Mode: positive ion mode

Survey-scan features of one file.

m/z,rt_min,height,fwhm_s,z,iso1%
1343.233,4.87,5.3e1,3,-,-
696.146,4.88,1.3e2,5,1,49
1079.124,4.88,1.2e2,5,-,-
731.120,4.88,1.2e2,4,-,-
871.148,4.88,1.2e2,3,-,-
695.127,4.88,1.1e2,3,-,-
661.120,4.88,1.1e2,4,1,32
373.069,4.88,1.1e2,4,-,-
865.133,4.88,1.1e2,4,1,44
1378.293,4.88,9.9e1,4,1,86
559.072,4.88,7.2e1,3,-,-
231.064,4.88,7.2e1,4,-,-
275.052,4.88,6.9e1,4,-,-
677.115,4.88,6.1e1,4,-,-
525.070,4.88,5.5e1,4,-,-
878.128,4.88,5.4e1,4,2,74
870.641,4.88,5.0e1,4,-,-
369.093,4.89,1.4e2,4,-,-
1413.180,4.89,1.2e2,5,-,-
176.042,4.89,8.2e1,5,-,-
1017.168,4.89,7.2e1,3,-,-
1400.173,4.89,6.4e1,2,1,64
713.134,4.89,6.1e1,4,1,64
1018.184,4.89,5.1e1,4,-,-
791.277,4.89,5.0e1,4,-,-
1345.244,4.89,4.9e1,4,-,-
655.189,4.90,1.1e2,3,-,-
759.193,4.90,4.8e1,4,-,-
327.068,4.90,4.7e1,5,-,-
711.125,4.90,4.6e1,4,-,-
419.146,4.90,1.6e2,4,-,-
809.292,4.90,1.2e2,5,-,-
811.124,4.90,8.8e1,4,-,-
155.068,4.90,6.7e1,4,-,-
137.058,4.90,6.3e1,4,-,-
1153.197,4.90,5.0e1,3,-,-
240.093,4.91,1.5e2,4,-,-
812.123,4.91,1.4e2,5,-,-
464.198,4.91,1.4e2,3,-,-
825.280,4.91,1.1e2,5,-,-
783.162,4.91,8.1e1,2,-,-
825.290,4.92,9.8e1,4,1,47
472.053,4.92,8.6e1,3,-,-
365.037,4.93,1.4e2,5,-,-
469.164,4.93,8.3e1,4,-,-
229.974,4.93,7.0e1,8,-,-
1313.199,4.94,4.6e1,3,-,-
739.062,4.95,1.3e2,5,1,51
1078.135,4.95,1.2e2,4,-,-
696.140,4.95,6.1e1,5,-,-
1080.133,4.95,5.5e1,3,-,-
375.065,4.95,5.2e1,3,-,-
730.063,4.96,1.5e2,4,-,-
1059.107,4.96,1.4e2,4,1,59
372.121,4.96,1.4e2,5,-,-
1020.191,4.96,1.1e2,3,1,57
355.062,4.96,1.0e2,3,-,-
732.076,4.96,9.4e1,5,-,-
326.057,4.96,9.3e1,6,-,-
748.056,4.96,6.6e1,5,-,-
1038.206,4.96,6.0e1,2,-,-
634.083,4.96,5.1e1,5,-,-
704.127,4.96,1.4e2,5,-,-
513.078,4.96,1.4e2,5,-,-
531.086,4.96,1.1e2,3,-,-
529.013,4.96,1.0e2,3,-,-
839.125,4.96,6.3e1,3,-,-
305.023,4.96,5.6e1,3,-,-
1072.123,4.96,5.0e1,7,-,-
1048.174,4.96,4.9e1,3,-,-
718.034,4.96,4.8e1,5,-,-
251.182,4.97,6.1e1,6,-,-
327.067,4.98,7.9e1,4,-,-
575.152,4.99,5.9e1,4,-,-
209.156,5.02,4.6e1,4,-,-
341.129,5.04,1.6e2,4,-,-
191.033,5.04,9.5e1,5,-,-
342.137,5.04,5.0e1,4,-,-
718.241,5.05,5.6e1,3,-,-
538.213,5.06,8.1e1,3,-,-
355.108,5.07,6.3e1,5,-,-
182.188,5.07,9.9e1,4,-,-
317.046,5.10,9.0e1,5,-,-
613.103,5.10,6.5e1,3,-,-
559.184,5.11,1.5e2,5,1,27
186.956,5.11,7.8e1,24,-,-
612.095,5.11,6.2e1,4,-,-
231.046,5.11,5.3e1,9,-,-
191.140,5.12,7.8e1,5,-,-
209.155,5.12,5.0e1,4,-,-
182.081,5.14,5.7e1,4,1,18
237.110,5.17,1.2e2,4,-,-
354.168,5.17,6.3e1,5,-,-
127.040,5.17,5.1e1,5,-,-
369.109,5.18,8.7e1,6,-,-
188.109,5.19,9.3e1,5,-,-
400.135,5.19,8.5e1,6,-,-
561.145,5.19,6.9e1,4,-,-
847.225,5.19,5.9e1,4,-,-
518.012,5.20,1.5e2,5,1,24
124.112,5.21,1.1e2,4,-,-
1549.349,5.21,5.9e1,6,1,76
355.098,5.24,1.1e2,4,-,-
472.145,5.24,8.0e1,3,-,-
502.157,5.24,6.5e1,6,-,-
807.226,5.25,7.7e1,6,-,-
472.152,5.25,7.6e1,5,-,-
409.169,5.26,5.2e1,5,-,-
102.014,5.27,4.9e1,6,-,-
487.109,5.28,1.3e2,3,1,40
561.154,5.29,4.7e1,5,-,-
335.054,5.29,5.4e1,10,-,-
237.110,5.31,1.3e2,5,-,-
128.951,5.31,6.4e1,22,-,-
485.154,5.31,4.6e1,4,-,-
191.142,5.32,6.4e1,5,-,-
133.100,5.32,5.0e1,5,-,-
647.104,5.33,9.5e1,16,-,-
700.243,5.33,9.2e1,6,1,42
388.148,5.33,7.5e1,4,1,25
763.283,5.33,4.7e1,5,-,-
502.156,5.40,1.5e2,6,1,40
624.200,5.41,9.5e1,5,-,-
541.175,5.41,7.7e1,4,-,-
1223.277,5.41,7.5e1,4,1,61
631.126,5.41,6.4e1,8,-,-
557.147,5.41,6.3e1,6,-,-
611.197,5.41,4.9e1,7,-,-
638.220,5.41,4.8e1,5,1,64
1207.290,5.42,5.9e1,5,-,-
692.083,5.42,5.8e1,3,-,-
625.188,5.42,5.2e1,5,-,-
559.161,5.43,1.3e2,7,-,-
615.151,5.43,6.1e1,7,1,43
207.063,5.44,1.5e2,4,1,18
186.954,5.44,8.0e1,7,-,-
1205.340,5.44,5.5e1,4,-,-
662.260,5.46,8.7e1,4,-,-
624.203,5.51,6.5e1,5,1,57
871.292,5.51,5.4e1,12,-,-
871.281,5.51,4.6e1,6,1,75
524.162,5.52,5.3e1,5,-,-
207.136,5.52,4.7e1,4,-,-
186.957,5.57,8.2e1,17,-,-
158.002,5.59,1.2e2,43,-,-
457.196,5.60,6.1e1,6,-,-
102.013,5.60,4.6e1,24,-,-
561.146,5.61,6.2e1,18,-,-
207.062,5.61,4.8e1,3,-,-
442.081,5.63,6.4e1,6,-,-
459.172,5.69,4.9e1,5,-,-
203.130,5.70,1.3e2,6,-,-
559.147,5.72,4.8e1,3,-,-
207.152,5.72,4.8e1,5,-,-
351.099,5.72,1.5e2,7,1,18
617.128,5.72,8.3e1,6,1,39
603.263,5.72,6.5e1,7,-,-
371.113,5.72,5.4e1,6,-,-
141.959,5.73,8.6e1,53,-,-
809.291,5.74,9.6e1,7,1,44
441.041,5.74,4.8e1,6,-,-
615.140,5.77,5.3e1,7,-,-
610.194,5.77,5.2e1,6,1,45
309.222,5.78,6.3e1,9,-,-
457.194,5.80,8.5e1,12,-,-
191.141,5.81,5.8e1,5,-,-
317.044,5.82,6.6e1,7,-,-
439.186,5.82,5.5e1,7,-,-
335.055,5.83,7.9e1,6,-,-
321.103,5.85,1.0e2,6,-,-
434.063,5.86,1.3e2,9,1,31
536.027,5.86,8.1e1,4,-,-
454.073,5.86,6.1e1,3,-,-
449.074,5.86,5.7e1,7,-,-
766.111,5.87,1.5e2,5,-,-
524.118,5.87,1.4e2,7,1,37
979.161,5.87,1.1e2,6,-,-
420.139,5.87,9.2e1,8,-,-
592.172,5.87,9.2e1,8,-,-
972.229,5.87,8.8e1,6,-,-
879.239,5.87,8.5e1,7,-,-
1026.148,5.87,7.2e1,7,-,-
768.114,5.87,5.6e1,7,-,-
897.230,5.87,5.6e1,7,1,47
252.106,5.88,1.6e2,11,1,16
892.278,5.88,1.4e2,6,1,51
1352.347,5.88,1.4e2,6,1,63
899.211,5.88,1.4e2,7,1,38
533.029,5.88,1.2e2,9,-,-
956.203,5.88,1.1e2,5,1,90
1009.121,5.88,9.2e1,7,1,60
893.272,5.88,7.8e1,7,1,63
430.127,5.88,7.0e1,6,-,-
170.098,5.88,6.8e1,5,-,-
121.101,5.88,6.4e1,4,-,-
929.163,5.88,6.1e1,6,1,62
380.149,5.88,5.9e1,9,-,-
516.052,5.89,8.4e1,5,-,-
795.292,5.89,8.1e1,6,-,-
531.024,5.89,7.0e1,8,-,-
